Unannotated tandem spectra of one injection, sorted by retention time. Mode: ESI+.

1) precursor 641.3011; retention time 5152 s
165.174:6 201.257:3 203.098:3 207.238:4 249.281:8 267.319:66 283.143:4 317.002:5 340.050:41 386.932:4 395.195:6 404.334:4 440.460:5 451.077:5 471.442:3 478.568:5 510.268:5 511.420:5 515.190:3 524.579:16 526.517:3 536.361:2 538.767:4 547.915:3 556.684:4 581.454:8 583.266:7 587.698:2 606.750:12 616.026:5 621.593:3 622.673:17 623.771:77 624.446:100 626.423:3 632.636:3

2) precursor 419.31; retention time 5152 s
120.135:2 149.023:16 153.813:2 166.160:2 263.212:2 335.827:3 359.830:3 360.838:100 398.982:2

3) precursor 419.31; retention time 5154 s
71.020:3 85.107:22 113.151:14 127.104:52 141.144:14 141.940:2 149.094:21 155.158:3 167.177:5 219.168:2 226.943:2 261.136:26 265.190:3 273.034:3 275.220:100 279.229:12 285.191:2 288.232:6 289.153:18 293.162:22 307.003:7 310.286:2 323.361:3 334.251:2 335.083:4 342.878:2 359.183:7 361.021:13 362.082:7 363.287:3 367.074:2 376.235:4 376.867:2 378.191:3 401.403:9 402.375:4

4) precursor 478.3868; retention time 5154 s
102.127:6 110.011:2 110.141:2 115.928:2 167.993:11 186.144:2 243.131:2 245.889:3 263.900:8 265.722:2 269.066:3 304.902:22 322.914:17 360.837:31 418.851:4 419.050:2 419.851:100

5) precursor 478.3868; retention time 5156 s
102.134:17 168.055:6 195.047:7 212.261:6 214.177:7 225.233:6 247.088:8 254.975:5 308.192:6 336.046:14 341.246:11 343.259:7 350.204:5 362.298:7 368.687:9 379.279:5 392.932:7 400.033:7 404.270:5 406.225:6 408.338:5 409.494:5 414.477:7 419.140:31 419.970:32 421.371:6 422.478:16 433.269:26 436.848:8 446.386:18 447.382:6 448.018:12 450.305:16 451.395:8 460.346:100 461.335:66

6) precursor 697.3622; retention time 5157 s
152.983:3 209.262:3 288.152:4 305.246:16 312.342:4 323.280:100 323.996:3 327.269:5 329.162:3 340.030:22 365.171:5 494.589:4 550.589:5 552.625:3 566.704:3 573.546:5 579.338:5 580.636:34 581.308:6 586.380:3 599.598:13 608.715:4 610.445:3 612.255:5 613.342:3 620.757:3 626.341:2 631.506:3 637.525:9 655.445:3 661.661:5 678.007:5 678.652:13 679.733:55 680.397:54 688.623:3

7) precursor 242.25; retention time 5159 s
100.140:3 114.096:1 127.137:2 139.037:2 142.029:5 156.171:5 182.014:63 183.065:16 184.185:100 185.199:5 195.124:4 196.242:26 198.251:6 199.208:1 199.944:2 201.159:1 202.155:3 207.258:1 224.215:20 225.275:21

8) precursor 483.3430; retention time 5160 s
210.249:10 300.995:15 329.332:20 343.216:19 353.359:11 423.194:28 424.189:23 425.233:24 426.507:14 442.143:11 447.396:10 465.272:68 466.408:100 467.240:15

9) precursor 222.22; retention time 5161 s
108.045:5 123.094:24 163.096:30 164.128:14 168.980:6 179.200:13 181.121:64 182.014:51 192.201:12 193.988:44 204.199:94 205.172:100 205.850:16 206.972:17

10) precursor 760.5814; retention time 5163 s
184.056:100 269.188:1 281.281:1 357.202:3 380.676:2 478.287:1 482.591:1 489.398:2 496.402:1 503.052:2 505.238:3 506.146:2 509.447:2 522.598:2 562.327:2 566.306:1 575.427:2 576.482:1 606.699:2 618.622:1 619.727:4 625.106:2 629.706:1 644.483:2 667.372:1 701.879:3 702.758:3 724.768:1 742.591:5 743.634:3 760.588:18

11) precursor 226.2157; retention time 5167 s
58.930:1 88.096:3 98.117:3 106.925:2 114.040:4 116.082:4 122.098:6 130.147:1 140.159:21 141.139:27 142.181:6 151.077:7 152.122:7 155.196:18 166.132:59 168.131:12 180.169:49 180.917:17 185.105:21 191.148:10 193.200:17 195.111:2 208.216:100 209.987:2

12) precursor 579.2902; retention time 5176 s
296.295:1 301.118:100 519.462:1 562.609:15 570.856:2

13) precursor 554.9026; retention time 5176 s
91.883:8 136.165:6 205.013:7 261.018:7 263.906:8 296.330:40 297.333:100 298.337:51 336.243:7 366.345:7 458.657:7 536.599:36 552.509:8

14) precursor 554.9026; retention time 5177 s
248.936:2 270.100:4 298.139:3 312.339:2 346.371:1 354.314:3 372.655:2 417.333:1 439.355:3 455.181:2 469.467:4 470.476:11 478.342:2 495.258:2 496.303:3 497.228:5 499.419:2 511.166:2 513.150:2 520.695:2 535.625:2 536.730:16 537.812:100 538.638:4

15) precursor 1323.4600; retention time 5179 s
486.359:15 672.830:26 694.671:65 791.989:30 914.809:77 958.167:14 982.305:45 1008.097:22 1039.556:17 1077.666:29 1104.104:45 1116.397:29 1120.111:30 1190.975:19 1193.950:18 1214.465:16 1224.093:29 1235.860:13 1238.531:52 1247.733:10 1260.446:12 1264.614:23 1279.661:54 1287.451:24 1294.555:12 1305.860:18 1306.585:100

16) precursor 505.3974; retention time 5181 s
155.127:18 177.081:21 193.158:10 199.154:23 225.200:16 227.230:13 253.119:10 268.306:16 284.286:15 307.248:11 311.945:23 318.339:10 325.215:19 336.167:11 366.992:13 369.006:16 384.846:29 386.065:13 420.892:41 423.256:24 427.343:11 428.522:21 434.434:22 444.333:25 446.137:58 447.034:62 447.686:30 459.538:24 461.143:47 463.375:24 464.446:26 470.356:23 478.674:14 487.450:91 488.580:100 496.913:97

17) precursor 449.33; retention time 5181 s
109.034:2 123.083:1 141.073:76 142.113:63 149.045:8 150.162:1 151.084:3 155.127:2 166.950:1 169.190:3 171.205:1 261.249:1 267.281:3 289.043:32 290.131:100 291.120:78 291.779:3 292.849:2 307.019:4 308.195:22 309.301:31 348.004:1 369.078:4 371.252:2 375.756:2 389.356:6 390.325:3 391.298:4 393.077:1 394.025:3 403.313:1 414.345:3 431.360:17 432.395:2 433.185:1 434.220:1

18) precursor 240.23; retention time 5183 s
83.090:5 105.111:2 111.981:3 123.127:6 125.099:4 152.109:10 153.187:5 164.202:33 166.100:18 167.210:3 168.179:5 176.126:3 179.158:20 180.101:55 181.196:87 181.973:100 183.153:7 194.121:78 198.250:2 200.014:3 204.236:7 205.207:10 213.138:4 222.119:42 223.257:49

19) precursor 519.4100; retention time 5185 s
141.093:11 159.090:6 163.101:7 257.162:8 265.162:14 301.335:7 323.842:7 326.148:9 333.264:8 350.383:9 351.253:8 363.391:7 378.099:9 389.417:20 393.389:6 405.484:10 407.220:28 415.285:6 419.422:7 429.409:11 435.328:11 445.434:15 449.476:6 453.162:8 459.332:12 460.194:7 461.271:13 462.043:18 473.571:7 481.543:12 483.674:10 485.412:7 501.535:100 502.508:55 503.250:17 505.105:6

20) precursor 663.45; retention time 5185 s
439.202:5 495.263:66 551.326:100 607.388:61 663.450:11

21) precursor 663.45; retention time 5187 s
551.318:14 607.426:100 608.719:1 646.746:6

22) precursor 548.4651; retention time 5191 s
175.190:8 180.020:10 197.053:9 229.179:10 250.924:8 264.283:25 286.735:8 292.253:10 295.106:14 306.237:8 307.160:12 312.374:15 322.203:9 324.800:23 340.391:7 345.311:16 352.707:10 361.196:10 379.099:10 405.277:12 409.058:14 422.102:7 462.274:8 464.785:8 468.281:14 475.371:20 476.338:9 488.254:14 489.374:23 490.481:38 491.348:9 502.466:24 504.488:7 507.366:10 530.511:80 531.435:100

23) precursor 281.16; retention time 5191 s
104.993:13 149.023:62 150.026:100 151.027:99 159.840:10

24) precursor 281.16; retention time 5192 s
149.060:9 150.019:11 151.054:12 169.085:1 179.066:1 182.177:2 183.179:1 203.842:1 205.051:20 206.059:41 207.029:100 210.179:1 221.233:4 245.303:2 263.249:11 265.309:1

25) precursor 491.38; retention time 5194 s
163.178:17 181.209:5 252.309:12 255.150:5 257.111:9 265.273:6 270.156:15 288.995:6 307.308:11 321.202:9 330.314:6 348.947:11 354.944:8 361.253:16 365.412:12 366.398:16 367.335:5 377.217:8 379.267:11 387.157:6 401.494:7 403.344:9 404.270:10 406.960:20 431.362:17 433.280:14 433.973:19 435.426:25 441.401:6 446.391:5 447.362:10 449.515:8 450.393:5 455.298:8 473.415:100 474.350:39

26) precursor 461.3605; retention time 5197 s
83.118:5 85.122:35 99.102:39 141.119:76 148.988:13 155.159:61 167.094:4 289.137:100 301.738:3 303.123:77 307.206:42 317.319:1 321.198:33 387.302:2 401.401:2 403.320:3 443.398:4 444.441:2 453.428:1

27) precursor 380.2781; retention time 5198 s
108.042:14 140.003:8 165.077:8 180.000:6 182.843:5 193.002:4 200.993:11 219.007:8 222.125:10 236.137:7 236.918:10 244.059:8 244.920:10 253.887:5 266.037:4 270.281:6 279.121:11 287.300:4 290.895:6 293.077:5 296.239:19 316.271:12 320.159:32 321.193:19 322.077:7 323.126:9 334.224:3 338.242:25 340.081:4 342.175:5 345.133:12 362.382:100 363.362:80 364.177:9

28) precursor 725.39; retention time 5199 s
250.989:4 333.360:35 340.144:29 351.257:100 362.329:16 364.302:50 365.335:17 452.345:5 455.000:5 493.415:7 537.703:7 542.535:13 552.767:5 578.537:6 580.733:8 601.558:7 603.283:6 608.786:53 627.576:69 628.696:8 638.564:7 640.320:5 641.171:6 656.505:5 666.534:61 667.640:10 679.383:9 681.639:8 682.487:5 689.491:7 694.894:5 705.863:6 707.101:33 707.789:24 708.452:61 717.657:6

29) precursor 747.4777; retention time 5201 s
100.999:4 122.040:4 171.172:4 179.899:5 183.784:4 184.073:100 185.077:8 196.953:4 218.927:5 230.891:4 237.144:4 321.715:6 469.328:6 533.949:5 589.933:5 667.827:5 725.320:4 728.757:5 733.721:5 747.486:33

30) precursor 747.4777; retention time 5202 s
184.035:9 301.095:16 400.088:1 463.250:1 469.329:100 470.189:3 606.048:4 606.767:13 648.549:1 649.635:1 662.248:2 666.270:1 687.603:1 689.461:1 695.772:1 704.571:2 730.334:5 745.233:2

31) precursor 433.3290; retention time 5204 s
83.118:3 99.104:26 127.142:62 141.177:78 149.061:22 167.038:2 177.204:1 209.028:1 249.093:1 261.110:2 275.124:100 275.815:4 289.206:91 293.169:27 307.279:31 318.975:1 320.963:6 323.034:4 324.031:1 349.217:2 372.986:2 375.459:4 415.417:7 416.387:7

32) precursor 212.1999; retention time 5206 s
111.149:18 123.125:50 125.043:5 137.120:13 138.172:40 141.181:100 152.186:54 153.109:19 154.104:22 155.182:42 156.021:8 162.069:11 167.161:18 169.204:22 171.032:21 176.140:19 179.169:21 181.226:6 197.089:17

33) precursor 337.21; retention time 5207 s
81.035:3 98.114:9 99.076:2 100.094:2 151.171:8 152.887:6 154.861:10 165.211:3 166.142:11 170.102:3 179.012:5 181.086:4 223.200:4 225.006:3 233.140:5 250.145:7 252.067:3 252.909:17 256.788:4 259.275:2 263.188:5 267.150:2 279.023:12 281.292:13 282.927:2 291.113:7 294.312:7 295.101:4 301.351:19 304.277:5 309.305:8 319.331:100 320.177:18 329.310:4

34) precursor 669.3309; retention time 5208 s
153.081:2 284.312:2 295.327:95 311.296:11 312.303:8 325.294:2 329.103:2 340.071:34 367.285:2 368.435:2 370.283:2 397.347:3 436.081:7 462.556:2 477.408:3 523.458:4 538.570:2 548.291:3 552.609:15 571.434:4 581.225:2 593.703:2 595.384:3 608.632:2 610.509:4 611.307:3 612.069:3 613.404:2 619.621:2 622.563:2 623.517:2 642.474:2 649.407:3 650.622:7 651.860:42 652.471:100

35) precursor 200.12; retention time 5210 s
59.079:6 99.000:5 127.150:11 140.182:100 140.992:10 143.992:9 158.019:26 159.014:49 159.975:25 165.012:17 183.099:84

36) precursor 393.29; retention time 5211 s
97.067:4 149.037:69 149.990:80 151.072:33 155.127:11 167.043:10 168.039:21 169.037:6 179.196:5 197.148:6 217.190:4 236.001:5 262.263:21 263.060:9 264.129:4 265.276:4 279.224:20 280.272:67 281.262:90 290.259:6 295.288:6 305.308:7 308.124:6 309.239:8 331.384:6 333.296:4 335.105:12 335.839:5 346.397:5 347.294:7 351.070:10 353.147:4 357.322:13 375.344:67 376.316:100 384.917:8

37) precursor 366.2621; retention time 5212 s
96.002:26 112.026:25 128.911:27 197.059:100 202.924:23 246.820:23 321.294:39 334.796:25 366.260:27

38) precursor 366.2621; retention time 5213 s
122.077:5 183.209:7 197.040:9 209.253:10 219.750:6 235.219:6 241.127:5 247.180:6 253.070:8 254.295:32 259.722:5 261.298:9 265.977:5 278.064:6 281.047:4 282.192:25 284.314:11 292.166:7 296.370:9 303.264:8 306.268:32 307.243:20 307.956:14 309.155:27 320.187:5 323.110:8 324.980:6 330.409:15 331.316:16 331.992:5 333.212:8 335.306:5 339.982:21 348.166:69 349.337:100 350.036:5

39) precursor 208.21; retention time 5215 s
100.112:100

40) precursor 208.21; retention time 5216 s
100.121:18 109.008:5 116.069:6 135.054:9 139.130:43 148.125:6 149.038:100 152.183:8 163.186:10 166.166:14 167.064:52 180.228:34 190.225:23 190.996:36

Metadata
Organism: Homo sapiens
Acquired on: LTQ Orbitrap Velos
Sample: time: 12 h; material: primary human microvascular endothelial cells; extract: MPLEx chloroform phase (lipids); treatment: icMERS-CoV infection; method: lipidomics, positive mode, HSS T3 column, LTQ Orbitrap Velos
Study: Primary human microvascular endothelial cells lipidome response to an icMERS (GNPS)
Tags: omics, lipidomics, MERS-CoV
Repository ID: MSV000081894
